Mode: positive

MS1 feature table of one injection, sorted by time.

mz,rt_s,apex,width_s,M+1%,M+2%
156.968,331,1.2e1,5,-,-
714.215,331,4.7e1,5,-,-
491.133,331,3.1e1,5,-,-
111.981,331,2.1e1,8,-,-
177.056,331,1.8e1,3,-,-
509.157,331,1.2e1,4,-,-
759.215,332,5.1e1,4,-,-
771.214,332,4.9e1,4,-,-
770.274,332,6.1e0,3,-,-
711.214,332,1.9e1,6,-,-
159.970,332,1.6e1,5,-,-
784.168,332,1.1e1,4,-,-
128.956,333,5.0e1,19,-,-
285.172,333,2.0e1,4,-,-
715.193,333,3.9e1,6,41,-
666.232,334,2.5e1,4,-,-
574.173,334,1.6e1,4,-,-
433.244,334,3.9e1,4,-,-
447.237,335,6.1e0,3,-,-
112.958,335,1.4e1,5,-,-
100.512,335,1.2e1,4,-,-
241.891,335,1.1e1,6,-,-
127.036,335,5.6e0,3,-,-
158.008,336,1.4e1,5,-,-
130.011,336,1.1e1,6,-,-
139.988,336,1.2e1,5,-,-
100.509,337,1.1e1,7,-,-
563.280,338,2.2e1,4,-,-
721.228,338,1.5e1,3,-,-
830.205,338,9.1e0,5,-,-
745.227,339,1.1e1,5,-,-
861.210,339,8.1e0,4,-,-
171.992,339,1.7e1,6,-,-
111.518,339,9.1e0,5,-,-
568.171,340,2.5e1,4,-,-
800.221,340,1.4e1,4,-,-
169.988,340,1.2e1,4,-,-
859.192,341,2.4e1,3,-,-
100.511,341,1.4e1,5,-,-
740.183,341,8.1e0,4,-,-
741.192,342,2.9e1,4,-,-
115.966,342,1.5e1,5,-,-
141.961,343,4.7e1,5,-,-
102.019,344,1.2e1,3,-,-
191.145,344,8.1e0,4,-,-
113.014,344,8.1e0,4,-,-
112.017,344,2.8e1,19,-,-
110.022,344,1.8e1,13,-,-
169.979,345,1.6e1,3,-,-
209.155,345,1.0e1,3,-,-
917.440,345,8.1e0,4,-,-
549.122,345,7.1e0,5,-,-
158.005,346,1.5e1,6,-,-
111.524,347,7.1e0,3,-,-
666.234,347,2.3e1,3,-,-
873.833,347,1.0e1,5,-,-
112.956,347,9.1e0,3,-,-
115.970,348,1.9e1,10,-,-
613.327,349,1.0e1,4,-,-
182.982,349,1.6e1,7,-,-
112.019,350,2.4e1,6,-,-
210.027,351,2.7e1,4,-,-
110.019,351,2.1e1,14,-,-
323.087,351,2.5e1,3,-,-
556.161,351,7.6e0,5,-,-
154.993,352,2.4e1,5,-,-
139.039,353,4.4e1,4,-,-
102.090,353,7.1e0,5,-,-
121.028,354,2.9e1,4,-,-
775.209,354,2.8e1,4,-,-
233.990,354,2.1e1,4,-,-
114.966,354,9.1e0,9,-,-
171.999,355,1.5e1,4,-,-
358.148,355,2.8e1,4,-,-
1480.966,355,8.1e0,6,-,-
689.215,356,3.2e1,6,-,-
659.189,356,1.3e1,6,-,-
1471.601,356,1.3e1,4,-,-
100.508,356,1.2e1,13,-,-
139.987,359,1.3e1,7,-,-
111.983,359,2.5e1,4,-,-
115.971,359,1.7e1,7,-,-
139.991,360,1.7e1,5,-,-
159.974,361,1.0e1,3,-,-
700.188,362,3.5e1,5,-,-
158.004,362,1.7e1,4,-,-
631.168,362,4.6e1,3,-,-
112.965,363,9.1e0,2,-,-
775.213,363,3.6e1,4,-,-
110.021,364,1.9e1,7,-,-
143.960,365,1.2e1,5,-,-
671.197,365,3.3e1,5,-,-
171.998,366,1.5e1,3,-,-
159.966,366,1.5e1,6,-,-
111.524,366,6.1e0,3,-,-
199.994,368,7.6e0,4,-,-
110.016,368,1.7e1,5,-,-
154.993,370,2.2e1,3,-,-
171.995,371,1.8e1,5,-,-
117.965,371,1.1e1,4,-,-
796.269,372,9.1e0,5,-,-
110.020,372,2.1e1,17,-,-
102.099,375,6.1e0,6,-,-
112.961,375,1.3e1,5,-,-
130.017,376,1.1e1,3,-,-
169.982,376,1.8e1,13,-,-
171.996,376,1.5e1,5,-,-
111.519,376,1.1e1,7,-,-
117.961,376,8.2e0,5,-,-
509.149,377,2.6e1,5,-,-
209.155,377,2.4e1,4,-,-
100.510,378,1.7e1,19,-,-
715.288,378,1.4e1,4,-,-
302.268,378,9.1e0,4,-,-
714.302,379,2.9e1,4,-,-
257.228,379,2.6e1,3,-,-
115.963,380,1.4e1,5,-,-
143.964,380,1.2e1,5,-,-
154.995,380,1.6e1,6,-,-
159.970,380,1.6e1,6,-,-
478.157,381,2.4e1,6,-,-
102.091,381,7.1e0,3,-,-
186.963,382,4.3e1,3,-,-
807.207,383,3.1e1,4,-,-
817.197,383,2.8e1,5,-,-
833.182,383,2.3e1,4,-,-
111.983,383,2.0e1,14,-,-
547.294,383,4.5e1,6,-,-
832.141,383,3.8e1,4,-,-
574.180,384,2.1e1,3,58,-
866.315,384,1.7e1,4,-,-
112.957,384,1.7e1,7,-,-
184.984,384,1.5e1,3,-,-
149.955,384,6.2e0,2,-,-
764.259,384,4.9e1,4,-,-
806.195,384,3.2e1,4,-,-
659.120,384,2.4e1,5,-,-
879.160,384,1.8e1,4,-,-
479.136,384,1.0e1,6,-,-
102.016,384,8.1e0,6,-,-
1462.201,385,7.8e0,3,-,-
805.694,385,6.1e0,3,-,-
112.018,386,3.7e1,31,-,-
115.969,386,2.1e1,9,-,-
114.972,386,1.1e1,11,-,-
437.584,386,7.7e0,5,-,-
236.941,387,7.1e0,5,-,-
186.960,387,4.8e1,14,-,-
419.098,387,4.8e1,4,-,-
166.088,388,1.7e1,4,-,-
730.216,388,2.0e1,5,-,-
241.889,389,1.3e1,4,-,-
169.978,390,1.7e1,9,-,-
100.510,390,1.8e1,25,-,-
156.971,390,1.6e1,8,-,-
102.087,390,5.4e0,4,-,-
130.005,391,8.1e0,4,-,-
779.231,392,8.1e0,4,-,-
139.989,392,1.6e1,10,-,-
331.079,393,6.1e0,3,-,-
241.889,394,1.5e1,5,-,-
117.960,394,9.1e0,12,-,-
191.145,394,6.7e0,5,-,-
110.018,395,2.1e1,6,-,-
184.969,395,9.3e0,5,-,-
117.932,395,8.1e0,4,-,-
187.959,395,6.1e0,6,-,-
112.961,396,1.5e1,7,-,-
730.362,396,8.1e0,6,-,-
102.089,397,6.1e0,7,-,-
113.024,398,6.1e0,6,-,-
184.981,399,1.1e1,5,-,-
113.018,400,1.0e1,8,-,-
126.963,400,7.1e0,3,-,-
155.980,400,6.1e0,3,-,-
154.995,400,2.6e1,6,-,-
111.988,400,2.2e1,7,-,-
159.966,401,1.5e1,19,-,-
241.882,401,1.8e1,4,-,-
102.099,402,8.1e0,3,-,-
169.978,403,2.1e1,5,-,-
111.522,403,1.0e1,7,-,-
821.241,404,1.5e1,4,-,-
803.251,404,1.2e1,3,-,-
236.946,405,5.1e0,4,-,-
112.019,405,3.4e1,13,-,-
285.172,406,1.7e1,4,-,-
241.891,406,1.3e1,3,-,-
356.093,407,6.1e0,4,-,-
100.013,407,5.1e0,4,-,-
110.021,408,2.6e1,38,-,-
154.991,408,2.1e1,5,-,-
110.520,408,6.1e0,5,-,-
158.006,410,1.7e1,7,-,-
114.971,410,1.2e1,4,-,-
130.008,410,6.1e0,5,-,-
112.016,410,4.2e1,3,-,-
117.932,411,6.1e0,6,-,-
155.984,412,7.1e0,6,-,-
176.975,412,6.1e0,4,-,-
